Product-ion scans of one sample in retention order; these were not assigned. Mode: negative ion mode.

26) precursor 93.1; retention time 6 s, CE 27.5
mz,intensity
93.0,100
92.2,5

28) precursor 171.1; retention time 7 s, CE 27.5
mz,intensity
171.1,100
153.9,1
153.0,23
152.0,1
151.3,4
143.2,5
141.1,2
138.1,1
127.7,9
126.9,28
125.8,1
125.0,8
122.8,2
99.0,1
97.7,2
96.9,1
87.1,1

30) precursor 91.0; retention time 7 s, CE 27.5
mz,intensity
90.9,100
88.9,3
70.9,9
58.9,6

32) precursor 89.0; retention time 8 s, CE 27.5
mz,intensity
88.9,100
71.0,1

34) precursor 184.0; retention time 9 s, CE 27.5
mz,intensity
165.9,18
165.0,76
163.0,7
155.1,13
152.0,7
140.9,19
140.2,5
139.0,100
135.5,6
125.1,12
121.0,15
112.9,10
101.0,5
97.1,7
91.9,6
89.1,40
70.8,4
69.0,5

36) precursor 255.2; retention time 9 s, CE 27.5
mz,intensity
255.0,28
246.0,18
237.8,18
236.8,100
226.7,12
212.2,7
211.3,7
209.3,3
198.2,3
193.0,6
172.0,15
136.7,3

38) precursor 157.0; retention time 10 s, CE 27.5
mz,intensity
157.1,100
139.0,6
129.0,1
128.1,1
125.0,1
116.8,1
115.1,2
112.9,8
111.3,1
101.0,1
82.1,1
70.9,1
59.0,1

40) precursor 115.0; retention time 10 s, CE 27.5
mz,intensity
115.0,100
96.9,3
96.1,1
87.0,1

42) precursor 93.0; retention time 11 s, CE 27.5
mz,intensity
93.0,100

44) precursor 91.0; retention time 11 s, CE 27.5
mz,intensity
90.9,100
89.0,4
70.9,6
59.0,3

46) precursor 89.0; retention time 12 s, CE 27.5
mz,intensity
88.9,100
70.8,1
59.1,1

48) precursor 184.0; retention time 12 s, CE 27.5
mz,intensity
175.2,6
167.0,13
166.0,7
165.0,16
156.0,9
155.2,10
141.0,11
140.1,9
139.1,100
137.1,10
133.0,7
124.9,17
113.1,9
97.0,12
93.0,7
89.0,23
68.9,10
56.9,11

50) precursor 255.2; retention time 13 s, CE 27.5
mz,intensity
255.0,43
246.3,14
245.3,14
239.2,9
237.9,23
236.9,100
235.7,22
234.0,4
215.1,9
211.1,8
197.1,6
195.8,6
194.4,4
192.2,3
101.7,9

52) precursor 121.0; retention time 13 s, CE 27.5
mz,intensity
121.0,100
93.0,1
77.0,6

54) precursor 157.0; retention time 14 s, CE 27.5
mz,intensity
157.1,100
139.0,7
116.9,1
114.0,1
113.0,3
112.1,1
111.1,3
101.0,1
99.2,2
97.0,1
95.0,1

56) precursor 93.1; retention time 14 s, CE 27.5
mz,intensity
93.0,100

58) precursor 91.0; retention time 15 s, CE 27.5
mz,intensity
90.9,100
88.9,5
71.0,5
59.0,6

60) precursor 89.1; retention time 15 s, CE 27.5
mz,intensity
89.0,100
88.0,10

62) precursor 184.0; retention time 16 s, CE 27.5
mz,intensity
174.7,7
166.9,10
166.1,19
164.9,45
155.0,13
141.1,18
140.2,10
139.1,100
136.9,8
124.9,6
123.1,6
101.1,15
97.1,6
93.2,13
92.1,6
88.9,30
68.7,12
57.0,7

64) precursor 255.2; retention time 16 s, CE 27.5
mz,intensity
255.1,31
247.1,4
246.0,8
245.1,6
239.9,4
238.0,15
236.8,100
233.5,5
210.8,7
193.2,5

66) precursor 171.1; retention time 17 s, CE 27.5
mz,intensity
171.0,100
154.1,2
153.0,8
152.0,1
143.2,8
142.2,1
140.8,3
128.3,1
126.9,27
125.1,6
113.1,1
109.0,2
107.1,2
98.8,2
81.2,1

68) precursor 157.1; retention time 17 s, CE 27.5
mz,intensity
157.1,100
139.0,5
138.4,3
130.1,1
124.9,2
113.1,8
111.1,2
71.0,1
58.9,1

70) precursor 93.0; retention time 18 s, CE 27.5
mz,intensity
92.9,100

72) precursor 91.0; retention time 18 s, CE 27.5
mz,intensity
90.9,100
88.9,4
71.0,8
59.0,4

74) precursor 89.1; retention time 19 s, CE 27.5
mz,intensity
89.0,100
87.9,10

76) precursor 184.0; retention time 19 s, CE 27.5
mz,intensity
166.8,7
166.1,5
165.1,52
155.0,22
142.9,16
141.9,5
141.1,9
140.1,14
139.0,100
133.1,4
125.1,18
109.1,12
101.1,7
97.1,5
89.0,38
70.8,8
69.1,24
57.0,12

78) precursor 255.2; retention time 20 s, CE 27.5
mz,intensity
254.8,8
247.0,5
245.5,8
238.0,10
236.9,100
223.1,5
210.9,11
192.0,4

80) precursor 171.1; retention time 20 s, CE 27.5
mz,intensity
171.2,100
154.0,6
153.1,17
151.9,6
143.2,2
142.1,2
140.8,2
128.1,5
127.1,32
126.1,12
125.1,5
111.9,2
109.1,1
103.8,1
101.2,1
81.1,1
73.0,3

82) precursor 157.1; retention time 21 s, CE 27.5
mz,intensity
157.0,100
140.8,1
138.9,8
138.0,1
128.0,1
113.0,7
99.0,1
92.1,1
59.0,1

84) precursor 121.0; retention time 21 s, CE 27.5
mz,intensity
120.9,100
77.0,5

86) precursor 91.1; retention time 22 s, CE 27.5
mz,intensity
90.9,100
89.2,3
71.0,7
58.9,5

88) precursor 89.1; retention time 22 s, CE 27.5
mz,intensity
89.0,100
88.0,6

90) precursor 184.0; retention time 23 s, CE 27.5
mz,intensity
183.8,6
166.0,19
164.9,58
154.9,17
153.0,17
140.9,6
140.1,7
138.9,100
136.9,4
123.2,11
113.0,4
111.1,4
101.0,24
88.9,51
69.1,4
57.1,7

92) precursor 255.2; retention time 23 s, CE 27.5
mz,intensity
255.1,28
238.0,7
236.8,100
234.0,6
193.1,3

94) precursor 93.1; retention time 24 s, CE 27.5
mz,intensity
92.9,100
91.8,4

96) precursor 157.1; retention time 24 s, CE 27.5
mz,intensity
157.0,100
139.0,5
138.1,2
129.0,3
127.1,2
117.1,1
114.1,1
113.0,7
112.1,1
101.0,1
99.1,1
97.1,1

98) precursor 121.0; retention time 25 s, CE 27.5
mz,intensity
121.0,100
93.0,1
76.9,4

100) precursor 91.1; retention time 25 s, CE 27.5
mz,intensity
90.9,100
89.0,3
71.0,9
59.0,4

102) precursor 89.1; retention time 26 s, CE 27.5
mz,intensity
88.9,100
88.2,10

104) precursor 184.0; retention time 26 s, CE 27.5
mz,intensity
184.2,5
165.9,8
164.9,53
155.0,18
153.1,13
147.0,9
146.0,4
141.0,14
140.0,5
139.0,100
122.8,7
112.3,7
108.0,6
97.9,6
88.9,52
88.0,5
69.1,15
57.1,7

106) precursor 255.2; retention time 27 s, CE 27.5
mz,intensity
255.4,12
247.0,13
245.9,5
236.9,100
235.9,6
227.0,9
226.2,7
211.1,8

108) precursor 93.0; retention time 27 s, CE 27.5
mz,intensity
92.9,100

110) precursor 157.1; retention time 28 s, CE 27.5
mz,intensity
157.0,100
138.9,6
138.2,1
114.0,1
112.9,9
99.0,1
95.2,2
82.9,1

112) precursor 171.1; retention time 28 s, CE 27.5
mz,intensity
171.0,100
154.0,5
152.9,11
141.2,1
128.2,2
126.9,27
126.1,4
125.1,9
124.0,2
122.8,2
112.9,2
109.1,6
97.9,2
59.1,2

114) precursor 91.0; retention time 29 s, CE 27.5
mz,intensity
91.0,100
88.9,4
71.0,9
58.9,4

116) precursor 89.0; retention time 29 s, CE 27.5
mz,intensity
88.9,100
59.0,1

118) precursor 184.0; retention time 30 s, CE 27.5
mz,intensity
164.9,79
156.2,7
154.8,17
141.4,3
140.0,22
138.9,100
137.3,13
124.7,4
110.9,11
109.0,12
101.1,27
97.1,12
92.0,9
89.0,59
70.8,4
68.9,16
64.0,4
57.0,5

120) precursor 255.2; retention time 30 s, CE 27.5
mz,intensity
255.3,24
237.8,20
236.9,100
226.1,5
225.3,7
211.2,11
210.2,4
209.1,3
196.0,3
193.1,14
112.7,3

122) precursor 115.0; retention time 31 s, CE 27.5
mz,intensity
115.0,100
97.0,3
59.1,1

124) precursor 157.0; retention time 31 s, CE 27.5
mz,intensity
157.1,100
139.1,5
129.1,1
116.9,1
115.0,1
113.0,10
111.0,2
97.9,1
85.2,2
70.9,3

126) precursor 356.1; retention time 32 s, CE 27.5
mz,intensity
338.0,100
214.9,10
170.9,8

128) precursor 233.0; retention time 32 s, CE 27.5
mz,intensity
214.9,5
171.0,18
145.0,100

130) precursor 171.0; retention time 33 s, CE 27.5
mz,intensity
127.0,100

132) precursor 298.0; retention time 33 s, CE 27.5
mz,intensity
280.0,100
236.0,18
157.0,25

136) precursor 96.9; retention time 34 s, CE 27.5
mz,intensity
97.0,100
79.0,1

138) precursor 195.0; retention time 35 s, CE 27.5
mz,intensity
177.0,100
96.8,4

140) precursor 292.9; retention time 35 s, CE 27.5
mz,intensity
194.9,100

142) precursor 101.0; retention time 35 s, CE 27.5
mz,intensity
101.1,100

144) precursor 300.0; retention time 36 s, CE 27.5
mz,intensity
282.1,80
264.1,8
201.1,4
199.0,100
184.0,7
96.9,39

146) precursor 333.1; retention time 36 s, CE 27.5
mz,intensity
241.0,61
153.0,100

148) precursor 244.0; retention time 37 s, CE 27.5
mz,intensity
199.7,52
198.7,10
181.9,61
181.3,25
146.0,30
96.9,100

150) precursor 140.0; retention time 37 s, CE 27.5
mz,intensity
139.9,71
79.0,100

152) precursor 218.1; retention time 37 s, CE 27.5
mz,intensity
168.1,100

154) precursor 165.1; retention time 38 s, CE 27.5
mz,intensity
165.0,11
147.0,100
146.0,6
128.9,40
124.0,10
85.0,3
74.9,7

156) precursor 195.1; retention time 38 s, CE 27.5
mz,intensity
177.1,30
158.9,14
128.9,100
99.0,4

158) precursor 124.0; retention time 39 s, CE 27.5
mz,intensity
124.0,100

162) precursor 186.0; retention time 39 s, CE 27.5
mz,intensity
168.0,33
167.0,100
166.0,25
155.2,9
149.0,9
148.0,31
147.0,39
146.0,8
140.9,46
123.9,24
123.1,11
122.1,9
118.0,10
116.9,11
115.9,9
93.0,8
92.1,24
90.9,12

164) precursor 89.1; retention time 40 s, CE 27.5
mz,intensity
88.9,100
71.0,10
58.9,6

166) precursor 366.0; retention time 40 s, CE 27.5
mz,intensity
347.2,4
321.1,5
306.1,3
305.0,4
282.1,5
281.1,4
276.1,12
275.0,9
246.1,5
214.2,4
186.2,17
185.0,37
184.0,7
180.0,4
179.0,100
160.9,4
119.0,4

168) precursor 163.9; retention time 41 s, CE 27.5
mz,intensity
164.0,45
145.0,3
118.0,4
99.9,100
62.9,72

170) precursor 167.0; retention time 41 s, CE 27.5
mz,intensity
166.9,100
124.0,29

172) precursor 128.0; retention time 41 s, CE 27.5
mz,intensity
128.1,100

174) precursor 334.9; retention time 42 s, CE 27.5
mz,intensity
166.9,100

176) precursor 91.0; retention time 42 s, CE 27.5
mz,intensity
91.1,100
89.1,3
71.0,3
59.1,2

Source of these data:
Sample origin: Rattus norvegicus
MS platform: Thermo Q Exactive Orbitrap
Method: negative mode, reversed phase C18-PFP
Material: brain tissue
Run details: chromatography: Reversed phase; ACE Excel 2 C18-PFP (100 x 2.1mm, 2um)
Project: Cocaine administration and withdrawal
Accession: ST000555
